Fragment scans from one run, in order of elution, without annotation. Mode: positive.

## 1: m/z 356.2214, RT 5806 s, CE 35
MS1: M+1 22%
135.053 35
144.928 3
149.040 4
157.049 3
158.956 2
160.934 11
170.985 2
173.104 4
175.047 13
176.983 4
187.064 13
189.008 5
201.147 5
227.001 4
234.165 18
236.997 3
257.172 11
267.236 13
285.194 34
287.249 100
314.067 2
326.250 3
338.368 2

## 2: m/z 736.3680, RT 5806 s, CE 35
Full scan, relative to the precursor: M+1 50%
538.234 23
539.273 80
623.206 15
624.188 100
719.570 3

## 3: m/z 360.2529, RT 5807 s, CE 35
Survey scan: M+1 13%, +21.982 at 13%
121.145 3
135.053 11
136.908 3
156.152 2
175.012 3
177.105 7
184.189 3
187.007 5
231.288 3
237.044 2
238.250 26
239.128 2
247.309 9
251.212 21
252.229 7
255.188 5
265.183 21
266.310 6
269.235 7
275.300 4
277.249 3
287.232 30
289.017 4
324.891 3
330.348 15
341.304 100
342.317 49
343.334 20

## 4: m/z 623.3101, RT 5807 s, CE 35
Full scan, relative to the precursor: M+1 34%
373.209 5
392.349 3
477.380 3
511.305 2
512.345 15
538.263 19
539.287 94
540.249 100
589.331 2

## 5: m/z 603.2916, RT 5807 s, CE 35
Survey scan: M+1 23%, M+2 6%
201.057 3
203.202 3
231.209 3
269.286 50
287.350 80
317.166 29
324.877 4
335.239 6
343.275 6
361.377 100
363.105 5
375.051 3
379.393 3
441.230 30
446.233 3
449.273 3
467.279 5
479.016 3
507.515 5
514.486 4
520.750 3
529.595 3
533.595 4
558.199 6
562.126 4
568.490 4
570.505 2
585.229 80

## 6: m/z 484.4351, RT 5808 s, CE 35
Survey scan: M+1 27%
144.000 3
153.063 2
305.192 9
323.267 23
425.359 100

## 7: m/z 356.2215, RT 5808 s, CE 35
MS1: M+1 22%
134.989 29
148.896 7
160.990 12
163.158 2
172.938 7
175.106 8
177.146 3
187.139 7
188.966 4
199.188 4
225.131 3
234.261 14
237.163 5
257.220 14
267.167 10
269.195 5
285.185 60
287.229 100
314.263 4
326.207 4
339.278 4

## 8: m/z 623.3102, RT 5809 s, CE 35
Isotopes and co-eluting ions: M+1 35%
248.980 3
307.127 5
390.439 3
454.033 3
477.320 3
511.285 3
512.300 19
538.264 4
539.323 37
540.322 100
543.701 3
551.648 3
553.089 2
567.556 3
607.522 3

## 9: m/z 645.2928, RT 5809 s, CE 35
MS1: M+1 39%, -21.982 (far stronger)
323.879 2
334.257 100
335.260 5
398.297 4
464.226 4
483.663 3
627.003 7

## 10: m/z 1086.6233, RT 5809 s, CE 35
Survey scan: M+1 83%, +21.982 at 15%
444.257 35
498.379 100
579.471 78
610.265 20
624.751 89
797.944 42
804.605 74
897.161 79
916.947 53
944.910 52
996.976 40
1011.445 92

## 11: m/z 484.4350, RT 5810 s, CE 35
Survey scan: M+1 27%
305.324 4
323.203 20
341.379 7
425.326 100

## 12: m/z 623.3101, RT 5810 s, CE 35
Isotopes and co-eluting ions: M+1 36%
538.252 100

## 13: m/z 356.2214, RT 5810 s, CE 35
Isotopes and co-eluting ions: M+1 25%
130.885 2
135.056 29
142.991 2
149.002 2
160.948 7
173.037 8
174.931 12
185.001 3
187.181 7
189.034 2
199.001 2
213.243 2
225.181 2
227.061 3
234.268 13
237.101 3
257.171 14
259.115 4
267.170 16
285.125 39
287.192 100
314.835 5
326.084 3
338.328 3

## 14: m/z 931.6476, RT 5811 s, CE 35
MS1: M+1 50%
357.274 9
448.432 34
465.428 3
466.303 100
468.542 4
472.531 4
537.369 8
567.681 11
611.174 4
620.451 6
663.259 9
847.869 7
873.187 5
885.525 7
913.510 12
927.075 13

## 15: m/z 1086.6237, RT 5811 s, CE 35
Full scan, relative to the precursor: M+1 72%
497.548 29
544.415 28
732.779 75
832.770 26
897.562 16
901.697 39
925.889 14
937.627 19
964.198 34
1004.249 65
1023.773 91
1040.276 44
1068.631 100

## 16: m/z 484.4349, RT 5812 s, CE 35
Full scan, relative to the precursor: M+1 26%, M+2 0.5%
305.231 8
323.138 24
341.323 3
425.360 100

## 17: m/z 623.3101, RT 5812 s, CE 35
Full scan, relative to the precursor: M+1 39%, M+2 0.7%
538.270 100

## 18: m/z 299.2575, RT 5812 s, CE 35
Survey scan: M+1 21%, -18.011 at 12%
263.227 4
281.154 100

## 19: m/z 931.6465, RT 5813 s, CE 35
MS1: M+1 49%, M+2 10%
449.156 9
466.224 100
621.759 10
671.344 19
680.945 58
757.006 9
802.339 21
885.451 41
913.382 27
918.663 17

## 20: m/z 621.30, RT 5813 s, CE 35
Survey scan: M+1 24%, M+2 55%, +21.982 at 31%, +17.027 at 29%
251.171 8
269.249 10
281.249 10
308.246 7
311.248 3
325.201 6
335.316 9
342.011 3
374.225 3
391.202 3
404.318 4
459.174 4
459.842 5
464.255 7
475.373 6
485.287 5
506.755 6
507.366 16
508.236 4
515.075 3
533.511 5
536.175 16
550.742 5
563.833 6
568.993 11
575.457 8
589.453 5
603.267 100

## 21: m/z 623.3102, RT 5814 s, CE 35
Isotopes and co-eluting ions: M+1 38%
538.276 100

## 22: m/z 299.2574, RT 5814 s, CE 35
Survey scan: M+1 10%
263.203 3
281.132 100

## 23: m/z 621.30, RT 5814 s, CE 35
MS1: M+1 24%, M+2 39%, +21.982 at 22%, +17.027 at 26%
253.295 14
269.152 20
287.201 11
310.960 8
323.053 4
333.965 11
335.213 21
337.413 9
361.366 20
411.319 6
485.439 3
490.991 15
507.481 15
515.607 4
521.090 8
536.205 17
546.779 4
560.819 4
562.570 5
565.250 6
572.344 4
575.347 4
585.375 4
589.263 12
593.168 4
602.668 43
603.390 100
611.979 9

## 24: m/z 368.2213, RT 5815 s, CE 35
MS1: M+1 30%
112.007 14
135.008 15
148.970 5
161.033 5
185.188 3
186.973 2
215.038 47
227.174 8
241.040 2
246.288 91
253.191 5
255.175 100
265.157 22
272.169 2
283.144 27
349.371 4
350.401 3
351.278 2

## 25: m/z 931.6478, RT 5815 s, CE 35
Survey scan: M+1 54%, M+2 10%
415.351 4
448.212 9
464.467 4
466.178 100
523.078 13
588.810 5
608.297 2
620.409 4
647.210 14
654.549 10
783.602 3
817.939 15
845.471 7
869.316 12
871.341 12
872.066 8
895.767 12
902.285 13

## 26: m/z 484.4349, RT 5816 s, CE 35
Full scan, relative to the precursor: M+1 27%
305.138 6
323.157 19
324.287 5
341.385 3
425.352 100
426.394 34

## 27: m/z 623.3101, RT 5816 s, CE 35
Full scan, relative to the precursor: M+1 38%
227.065 3
312.214 5
510.453 4
538.263 100
539.265 75

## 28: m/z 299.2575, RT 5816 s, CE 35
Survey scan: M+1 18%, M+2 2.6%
263.209 4
281.204 100

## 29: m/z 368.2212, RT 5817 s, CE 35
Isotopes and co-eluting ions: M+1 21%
111.995 16
132.986 4
134.972 22
149.009 7
189.133 2
215.131 67
227.179 7
232.225 4
235.039 3
241.137 2
246.286 100
253.127 3
255.125 98
265.172 19
283.213 47
286.204 3

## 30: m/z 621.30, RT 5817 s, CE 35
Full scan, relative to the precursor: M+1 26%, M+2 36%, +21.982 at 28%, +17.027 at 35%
219.234 5
255.062 3
263.220 3
277.188 7
287.286 15
308.201 7
309.186 3
322.324 8
361.333 21
390.411 3
434.181 3
479.354 8
484.213 3
489.780 5
507.342 7
509.378 3
519.677 15
532.507 7
538.144 9
546.418 4
562.683 6
563.893 10
565.445 7
575.186 3
585.240 6
602.450 37
603.289 100
605.543 9

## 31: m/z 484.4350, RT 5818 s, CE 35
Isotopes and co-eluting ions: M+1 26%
305.193 6
306.295 2
323.177 22
324.261 5
425.358 100
426.348 31

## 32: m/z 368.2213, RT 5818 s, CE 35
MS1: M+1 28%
112.000 10
135.080 19
149.119 4
161.149 2
215.187 57
226.992 9
232.237 2
235.160 3
239.217 2
246.229 100
255.080 71
265.182 26
283.197 33
309.346 2

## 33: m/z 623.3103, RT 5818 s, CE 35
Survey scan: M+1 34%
227.176 3
228.119 2
312.144 5
313.220 2
390.379 2
453.224 4
454.058 2
476.351 2
510.327 5
511.218 4
538.353 75
539.281 100

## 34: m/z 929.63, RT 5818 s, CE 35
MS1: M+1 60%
322.767 5
338.211 19
395.471 5
464.543 39
466.399 14
658.493 19
692.835 22
721.727 41
782.684 13
847.957 34
855.375 13
891.026 13
893.583 14
911.527 100

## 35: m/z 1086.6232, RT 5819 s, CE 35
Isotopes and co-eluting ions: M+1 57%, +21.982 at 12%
306.776 41
394.120 19
496.521 42
497.669 41
531.392 13
547.064 44
728.036 12
770.175 16
800.781 18
820.805 23
892.449 26
964.782 40
994.689 92
1060.074 41
1067.803 69
1068.951 100

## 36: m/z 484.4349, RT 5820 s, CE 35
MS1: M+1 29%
323.184 9
324.223 11
341.335 4
342.360 3
415.012 2
425.375 100
426.476 81

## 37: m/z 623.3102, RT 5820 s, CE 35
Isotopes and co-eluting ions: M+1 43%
227.148 6
312.246 19
453.220 3
510.372 5
511.460 5
538.246 100
539.285 81
605.584 3

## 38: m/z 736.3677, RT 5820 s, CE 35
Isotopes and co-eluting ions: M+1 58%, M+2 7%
538.291 81
623.232 100
719.380 2

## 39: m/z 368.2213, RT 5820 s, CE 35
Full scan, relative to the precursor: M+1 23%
111.987 14
113.001 7
129.114 4
132.966 6
135.046 26
149.013 11
161.041 5
188.212 3
215.068 58
216.163 26
223.209 6
225.173 4
227.077 10
233.134 4
246.200 93
247.155 100
253.277 4
255.181 64
256.214 61
261.218 6
265.145 25
266.182 14
283.124 50
284.124 29
309.384 3
327.204 11
339.406 3
351.337 25

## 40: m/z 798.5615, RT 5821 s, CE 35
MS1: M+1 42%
397.427 6
398.185 7
451.119 5
480.004 8
485.300 3
491.228 3
493.697 8
591.460 20
603.216 10
623.395 5
685.043 3
696.749 6
713.257 4
718.576 5
723.456 5
739.311 4
750.618 2
752.456 9
770.321 8
779.842 22
780.537 100
781.399 4

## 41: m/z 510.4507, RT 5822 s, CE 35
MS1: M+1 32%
153.172 17
156.938 11
163.022 13
165.136 14
177.205 13
181.148 14
195.122 12
213.118 28
222.965 20
236.856 11
241.202 51
255.135 69
262.013 11
269.096 97
283.230 57
297.203 50
311.200 49
325.199 58
331.008 12
331.658 29
339.264 46
349.396 100
352.868 11
367.155 37
381.267 14
395.375 19
409.130 23
451.344 46

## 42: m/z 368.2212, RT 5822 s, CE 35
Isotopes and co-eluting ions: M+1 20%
111.957 23
134.928 6
135.969 17
149.055 9
149.996 5
172.935 5
188.157 6
213.169 5
215.165 58
216.158 56
226.157 7
227.048 9
232.109 6
235.178 3
243.101 6
246.207 52
247.290 100
255.171 71
256.185 87
261.106 4
265.202 12
266.062 22
271.099 3
283.116 18
284.313 69
309.265 3
339.390 8
351.259 53

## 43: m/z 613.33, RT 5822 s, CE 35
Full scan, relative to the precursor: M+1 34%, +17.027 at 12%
279.189 5
329.010 3
352.248 22
364.371 3
380.284 100
394.403 5
397.896 4
401.183 12
402.016 3
411.193 10
413.292 9
420.243 4
429.323 23
439.150 15
456.223 4
457.211 18
490.498 3
498.358 3
500.355 41
510.316 8
514.212 15
528.115 52
529.021 6
540.266 7
542.349 24
557.770 7
564.791 3
595.548 11

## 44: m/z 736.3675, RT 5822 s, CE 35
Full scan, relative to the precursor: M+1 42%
312.320 4
401.177 4
475.518 3
538.317 74
598.391 2
622.537 15
623.163 100
639.007 5
643.816 3
651.477 4
663.703 2
717.496 2
718.522 4

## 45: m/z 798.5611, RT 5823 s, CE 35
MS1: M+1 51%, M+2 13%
397.396 22
398.423 6
412.106 6
667.221 12
738.609 11
739.281 7
749.594 5
780.593 100
781.870 13

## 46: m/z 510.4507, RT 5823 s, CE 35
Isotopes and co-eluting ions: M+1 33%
149.087 20
167.218 12
177.061 10
179.023 15
190.986 9
209.198 17
227.220 17
237.198 22
241.158 24
247.168 13
255.190 43
269.232 59
279.285 11
283.239 100
296.941 49
311.060 60
324.867 15
331.409 88
339.263 18
349.195 30
353.331 14
367.084 46
381.402 16
395.049 8
409.175 11
449.313 14
451.357 20
492.371 10

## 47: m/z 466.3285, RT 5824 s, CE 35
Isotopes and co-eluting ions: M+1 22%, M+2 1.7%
423.295 29
448.146 100

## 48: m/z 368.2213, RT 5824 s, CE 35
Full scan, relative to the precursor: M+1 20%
111.913 21
112.904 5
132.988 5
134.891 22
135.961 9
149.029 7
149.873 7
161.137 6
173.219 4
189.196 4
215.120 78
216.236 27
227.073 12
232.207 7
234.998 5
243.017 4
246.199 88
247.250 100
253.305 9
255.237 72
256.101 73
261.077 4
265.258 35
266.240 20
283.123 31
284.134 40
327.209 10
351.293 22

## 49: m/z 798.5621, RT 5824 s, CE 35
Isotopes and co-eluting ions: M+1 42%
260.211 2
343.121 2
395.135 5
418.244 2
434.251 6
444.530 3
518.993 4
528.514 2
529.783 4
578.918 4
683.380 3
737.297 4
738.561 6
755.777 2
763.641 4
767.329 3
780.557 100

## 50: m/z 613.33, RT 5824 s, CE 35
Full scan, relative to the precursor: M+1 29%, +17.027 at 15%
246.128 3
279.020 5
307.136 4
352.281 22
368.011 3
378.336 3
380.354 100
393.336 3
394.429 3
401.313 18
411.190 8
413.149 4
429.254 20
439.205 9
457.334 18
500.285 44
501.376 4
510.507 9
514.356 25
527.259 15
528.365 75
539.429 4
540.391 3
542.185 33
543.310 3
563.392 4
594.506 7
595.551 9

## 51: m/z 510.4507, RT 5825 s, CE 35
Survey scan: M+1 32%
149.008 19
157.112 6
163.164 14
195.043 17
205.170 13
213.087 7
219.230 6
223.281 7
233.232 11
241.121 28
251.173 9
255.072 25
269.247 61
275.274 7
279.242 7
283.158 34
297.349 49
311.273 56
325.339 42
331.377 51
339.264 38
349.412 100
353.324 44
367.366 19
381.392 25
395.349 11
449.406 8
451.505 43

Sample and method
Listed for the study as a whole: food metagenome, blank sample
Mass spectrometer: LTQ-FT (Thermo Fisher Scientific)
This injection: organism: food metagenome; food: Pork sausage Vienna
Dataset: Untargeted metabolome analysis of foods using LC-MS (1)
